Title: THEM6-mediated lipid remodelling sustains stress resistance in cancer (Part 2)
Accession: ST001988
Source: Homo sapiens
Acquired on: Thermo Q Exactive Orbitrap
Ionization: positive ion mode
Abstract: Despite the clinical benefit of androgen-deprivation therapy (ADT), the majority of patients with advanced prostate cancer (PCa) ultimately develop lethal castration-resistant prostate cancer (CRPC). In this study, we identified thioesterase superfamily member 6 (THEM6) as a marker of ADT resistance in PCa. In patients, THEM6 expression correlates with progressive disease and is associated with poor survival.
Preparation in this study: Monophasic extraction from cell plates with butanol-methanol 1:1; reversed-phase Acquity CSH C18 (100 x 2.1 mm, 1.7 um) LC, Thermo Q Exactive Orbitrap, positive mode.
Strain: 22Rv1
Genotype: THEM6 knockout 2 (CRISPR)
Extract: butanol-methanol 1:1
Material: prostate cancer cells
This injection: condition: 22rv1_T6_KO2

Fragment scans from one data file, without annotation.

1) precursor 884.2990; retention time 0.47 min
m/e        rel_int
415.2571   849
441.2739   868
502.3251   721
503.3161   739
810.4984   999
862.8320   772
872.5779   917

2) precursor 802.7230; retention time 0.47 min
m/e        rel_int
479.6449   721
591.3519   999
635.8141   759

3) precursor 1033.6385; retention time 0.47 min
m/e        rel_int
415.2555   588
441.2722   999
458.2984   518
459.2865   658
573.3567   624
608.0738   661
617.3770   704
767.4583   778
810.5128   633
916.5551   639
942.5825   687
960.6007   804

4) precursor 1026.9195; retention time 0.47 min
m/e        rel_int
415.2552   734
441.2719   999
459.2804   570
485.2961   673
500.2709   473
529.3254   546
591.3658   610
612.2498   509
617.3736   530
635.3914   604
678.4327   622
766.4687   562
826.4959   610
986.6223   590

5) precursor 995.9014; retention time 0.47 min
m/e        rel_int
441.2690   999
459.2823   787
503.3129   623
529.3222   729
568.3594   501
573.3524   584
590.3753   698
591.3590   584
679.4228   711
722.4528   603
737.8697   530
767.4756   845
810.5089   581
811.4954   574
854.5414   620
899.5665   674
942.5867   878

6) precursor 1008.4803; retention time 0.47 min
m/e        rel_int
414.2710   702
415.0100   724
454.5217   602
459.2876   640
513.5092   710
529.3223   999
547.3474   713
608.3934   691
634.3906   691
854.5206   843
944.5891   802

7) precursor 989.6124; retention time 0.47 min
m/e        rel_int
414.2669   285
415.2562   398
441.2696   999
485.2962   289
529.3215   335
546.3468   470
573.3522   310
621.3952   275
635.3926   350
678.4263   285
696.4383   305
705.4270   416
722.4601   301
766.4860   317
767.4807   334
810.5027   304
854.5330   256
855.5150   375
898.5639   432
899.5450   353
900.5792   280
916.5625   447
921.0827   273
960.5952   335

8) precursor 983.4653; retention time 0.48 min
m/e        rel_int
415.2559   929
416.2661   340
439.2528   302
441.2705   999
459.2851   357
483.2829   290
485.2964   441
502.3234   367
503.3138   378
520.3310   343
547.3365   329
564.3586   311
573.3494   405
590.3792   419
591.3706   298
617.3753   447
634.4078   371
679.4091   299
723.4475   336
766.4829   419
767.4723   277
811.4910   488
855.5383   301
898.5739   310
899.5460   872
942.5880   484
943.5754   436
955.8209   358

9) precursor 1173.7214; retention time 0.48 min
m/e        rel_int
414.2715   999
461.4683   601
464.6929   624
647.4130   713
661.5410   731
838.9640   613
898.5640   993
1118.6759  791

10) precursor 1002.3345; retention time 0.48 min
m/e        rel_int
441.2723   999
458.2969   789
485.2955   570
503.3084   630
511.8171   524
547.3417   664
573.3508   588
591.3715   645
592.5915   636
722.4460   733
740.4644   582
755.9593   628
766.4835   539
810.5082   939
899.5547   658
942.5804   680
943.5779   995

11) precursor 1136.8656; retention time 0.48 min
m/e        rel_int
441.2706   817
443.2767   511
502.3229   686
546.3466   921
573.3532   999
662.4021   738
814.3983   659
898.5691   779
899.5611   727
916.5648   702
987.6033   769
1030.6545  696
1075.6650  906
1098.6537  648

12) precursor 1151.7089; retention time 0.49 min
m/e        rel_int
442.2764   771
458.2957   999
485.2953   628
493.5185   928
529.3321   708
573.3515   736
617.3757   806
661.4174   717
767.4724   940
843.8121   771
1048.6639  992
1149.7008  855

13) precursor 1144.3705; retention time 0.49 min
m/e        rel_int
414.2730   555
415.2542   503
441.2706   999
527.9236   508
529.3223   430
552.2002   447
573.3500   674
676.6550   614
791.6595   567
987.6074   701

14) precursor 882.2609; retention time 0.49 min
m/e        rel_int
408.9273   319
415.2550   581
441.2693   999
443.2803   360
459.2844   736
485.2983   719
503.3139   371
529.3217   428
547.3366   396
564.3624   363
573.3486   367
617.3669   340
634.4052   606
635.3917   467
661.4061   342
679.4221   376
696.4545   409
722.4562   443
723.4431   499
766.4706   599
767.4708   412
810.5063   650
855.5169   453
870.5391   532

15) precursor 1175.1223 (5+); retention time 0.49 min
m/e        rel_int
419.3519   602
441.2716   999
513.4850   734
606.3628   658
661.3893   758
679.4168   752

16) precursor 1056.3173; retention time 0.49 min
m/e        rel_int
441.2722   999
458.2963   363
485.2974   831
502.3298   363
547.3434   288
573.3542   471
617.3768   366
634.4011   390
678.4263   395
679.4157   277
722.4509   728
723.4523   453
767.4701   282
796.4930   296
854.5480   288
870.5422   287
898.5565   407
899.5577   360
916.5682   433
943.5927   291
986.6071   512
1004.6221  331
1026.2256  353
1030.6354  288
1031.6486  398
1056.3188  322

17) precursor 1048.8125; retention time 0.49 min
m/e        rel_int
414.2686   421
415.2595   365
441.2697   999
487.3057   329
502.3260   375
503.3122   381
529.3276   444
546.3514   390
573.3561   409
591.3630   409
661.4052   370
678.4349   370
696.4412   310
722.4535   335
767.4738   447
810.5076   390
811.4985   331
854.5338   459
855.5331   525
900.5522   376
916.5778   311
942.5794   489
943.5919   407
986.5999   362
1030.6407  460
1031.6332  356

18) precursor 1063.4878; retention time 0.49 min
m/e        rel_int
415.2531   319
439.2550   304
441.2723   999
458.2960   342
459.2842   304
485.2978   863
502.3232   338
503.3184   361
518.3220   286
546.3461   387
547.3405   327
573.3528   277
591.3644   447
617.3721   283
634.4050   323
661.4067   300
723.4503   320
767.4694   281
811.5019   307
855.5252   270
872.5327   321
986.6062   295
987.6152   358
1030.6470  469
1031.6437  294
1048.6412  311

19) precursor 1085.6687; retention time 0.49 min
m/e        rel_int
414.2701   604
415.2543   754
441.2682   811
458.2944   567
459.2810   796
485.2965   873
487.7042   455
498.3871   473
502.3224   437
529.3262   715
546.3542   658
547.3363   999
573.3540   933
590.3793   847
749.4606   614
811.4942   602
872.5532   504
928.5771   597
942.5876   729
960.5955   683
987.6125   645

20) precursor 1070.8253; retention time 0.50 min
m/e        rel_int
414.2682   200
415.2581   711
441.2696   999
485.2948   374
502.3221   219
503.3126   231
529.3254   260
546.3498   235
547.3453   260
573.3500   229
590.3787   216
617.3719   222
677.4192   215
678.4229   346
679.4183   217
766.4818   263
810.4918   222
855.5296   253
943.5822   296
987.6086   248
1030.6285  370
1031.6434  233
1048.6578  280
1066.3237  213

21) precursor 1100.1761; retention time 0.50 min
m/e        rel_int
410.4225   272
414.2689   526
441.2685   999
523.1157   320
546.3485   384
573.3555   381
634.4041   639
652.1644   328
661.4059   427
678.4327   428
714.6320   307
722.4571   441
723.4446   464
854.5339   382
930.0714   374
942.5936   445
943.5615   430
986.6181   513
987.6028   417
1030.6398  411
1048.6526  506
1093.6609  363

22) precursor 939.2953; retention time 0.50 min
m/e        rel_int
414.2711   389
415.2559   390
441.2729   999
458.2964   312
459.2809   770
485.2960   428
503.3093   268
547.3414   242
573.3483   316
591.3666   325
622.8884   226
634.3951   303
642.3145   228
652.4110   235
679.4156   360
694.4260   252
722.4645   213
767.4688   319
811.5040   253
856.5247   229
872.5585   283
886.5500   205
900.5414   280
907.5667   267
916.5653   240

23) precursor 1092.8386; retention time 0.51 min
m/e        rel_int
415.2549   825
441.2707   989
456.3968   382
458.2956   595
485.2989   999
502.3213   464
529.3251   608
573.3468   611
591.3627   506
634.4036   464
684.3333   551
705.4384   530
789.1245   478
828.5175   777
942.5771   550
943.5837   753
987.6001   539
1053.7301  507

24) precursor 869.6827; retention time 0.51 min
m/e        rel_int
415.2555   779
441.2717   562
459.2826   790
474.2918   489
503.3079   999
512.8415   451
529.3231   849
534.7454   462
678.4330   829
742.4648   658
784.4930   844
854.5240   607
855.5358   649

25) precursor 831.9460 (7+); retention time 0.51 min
m/e        rel_int
425.1465   558
434.7769   552
459.2804   590
546.3427   735
635.3848   654
784.4987   999
1004.6158  694
1295.7938  704
1533.9659  878
1710.0255  785

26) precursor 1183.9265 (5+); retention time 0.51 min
m/e        rel_int
411.0694   587
485.2944   999
723.5167   676
735.1263   704
988.2125   720
2303.1602  979

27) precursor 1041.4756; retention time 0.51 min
m/e        rel_int
415.2638   265
441.2708   999
454.5534   195
459.2816   343
502.3254   355
527.3102   287
529.3257   395
573.3470   352
590.3797   373
682.7956   241
694.4382   263
697.8306   260
810.5087   294
854.5447   281
872.5435   295
879.5085   274
898.5756   289
943.5846   362
953.1119   232
1031.6360  316

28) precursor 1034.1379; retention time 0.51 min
m/e        rel_int
414.2718   317
415.2550   343
441.2725   999
459.2826   248
476.3040   271
485.2957   740
503.3102   331
529.3243   422
546.3497   374
547.3370   263
573.3447   256
635.3912   234
722.4561   300
766.4817   321
767.4775   269
768.4647   246
810.5023   328
811.5029   239
855.5304   316
872.5482   330
898.5504   270
899.5518   290
943.5941   427
960.5967   331
987.6176   394
1030.6378  292

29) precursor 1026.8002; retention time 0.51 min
m/e        rel_int
414.2730   377
441.2704   999
458.3013   276
459.2809   302
529.3272   855
573.3508   254
617.3752   369
635.3847   284
663.3823   248
678.4291   266
723.4441   347
854.5371   838
855.5334   339
898.5685   257
988.6029   362

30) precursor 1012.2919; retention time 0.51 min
m/e        rel_int
415.2560   759
441.2724   885
459.2835   999
485.2979   773
503.3138   575
547.3347   601
722.4575   822
767.4763   700
811.5023   623
916.5735   914
973.6008   650
1005.6121  596

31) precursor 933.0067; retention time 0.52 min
m/e        rel_int
414.2816   507
441.2731   870
459.2828   999
485.2955   789
546.3486   636
547.3334   860
617.3766   608
766.4897   672
854.5417   729
855.5195   662
916.5693   763

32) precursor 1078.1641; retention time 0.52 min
m/e        rel_int
415.2566   849
441.2680   777
546.3526   765
547.3353   782
572.3122   556
705.4407   664
749.4456   556
899.5482   734
960.5968   917
987.6019   999
1016.6236  592
1048.6531  773

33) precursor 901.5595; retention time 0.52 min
m/e        rel_int
414.2705   415
415.2029   390
415.2578   946
441.2716   999
458.2985   521
459.2820   904
503.3047   493
526.5839   414
529.3232   582
547.3350   464
573.3528   799
652.4188   534
767.4786   817
811.5043   652

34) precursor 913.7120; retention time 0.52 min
m/e        rel_int
415.2549   641
441.2723   925
459.2837   999
729.0504   859
809.3956   802
872.5298   899

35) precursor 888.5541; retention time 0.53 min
m/e        rel_int
415.2536   999
439.2523   534
459.2789   732

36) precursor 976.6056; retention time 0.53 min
m/e        rel_int
407.8112   811
441.2739   999
900.5435   931
942.9067   875

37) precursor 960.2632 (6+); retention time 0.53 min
m/e        rel_int
397.2451   775
687.3039   586
785.4833   597
1383.8479  919
1444.9036  739
3103.2588  935
4476.6909  999

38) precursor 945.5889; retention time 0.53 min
m/e        rel_int
441.2726   999
459.2819   387
503.3087   290
519.2232   233
529.3247   306
541.0924   273
573.3493   454
722.4558   333
740.4636   309
810.5078   372
854.5288   283
855.5195   317
943.5637   291

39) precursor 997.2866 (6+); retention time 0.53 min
m/e        rel_int
460.5084   544
547.3386   872
661.4094   634
855.5297   679
1004.6377  762
1096.6373  713
1268.7976  711
2328.3723  679
2802.8455  773
4890.1689  999

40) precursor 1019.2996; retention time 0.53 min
m/e        rel_int
547.3358   778
618.3923   805
679.4156   926
767.4708   981
942.5850   999

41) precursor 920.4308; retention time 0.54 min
m/e        rel_int
415.2551   999
441.2735   751
459.2823   859
485.3022   719
501.7181   696
634.4079   847
647.0704   630

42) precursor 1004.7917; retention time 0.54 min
m/e        rel_int
446.5656   926
586.4843   999

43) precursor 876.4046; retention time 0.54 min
m/e        rel_int
416.2669   658
540.1455   676
547.3466   663
757.5966   999
833.6901   821

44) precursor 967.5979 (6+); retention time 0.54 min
m/e        rel_int
450.9905   638
515.1489   651
541.0605   548
545.0217   596
555.9260   673
606.6036   644
1059.9622  686
2534.2908  999
2850.6392  960
3242.4758  907
3572.1665  868
3619.5288  871
3770.6926  923
3992.3706  949
4279.7881  975
4663.6470  864

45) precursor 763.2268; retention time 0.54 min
m/e        rel_int
415.2621   999
490.4823   826
526.9524   864
546.8755   799

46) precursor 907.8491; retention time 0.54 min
m/e        rel_int
446.7728   713
517.1102   570
577.4387   671
590.6072   748
679.5246   751
809.9609   999
863.3796   706

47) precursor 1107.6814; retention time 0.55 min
m/e        rel_int
439.2572   991
445.5085   966
476.9245   854
575.1744   935
590.3743   991
620.2879   996
1076.6722  999

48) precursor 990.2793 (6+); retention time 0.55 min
m/e        rel_int
405.1668   656
434.2468   650
493.6181   787
1140.7123  773
1292.8098  738
1484.2782  880
4556.1963  999
5122.9951  920

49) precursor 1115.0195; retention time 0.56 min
m/e        rel_int
439.2556   999
478.0394   958
521.4910   921
532.1808   905
852.6790   895

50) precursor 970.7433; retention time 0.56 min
m/e        rel_int
553.8514   999

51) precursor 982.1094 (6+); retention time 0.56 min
m/e        rel_int
693.4612   554
698.7050   544
1228.0557  652
1805.4160  714
1829.6831  726
2006.5563  746
2181.9998  608
2784.9819  742
3302.2510  999
5738.0352  909
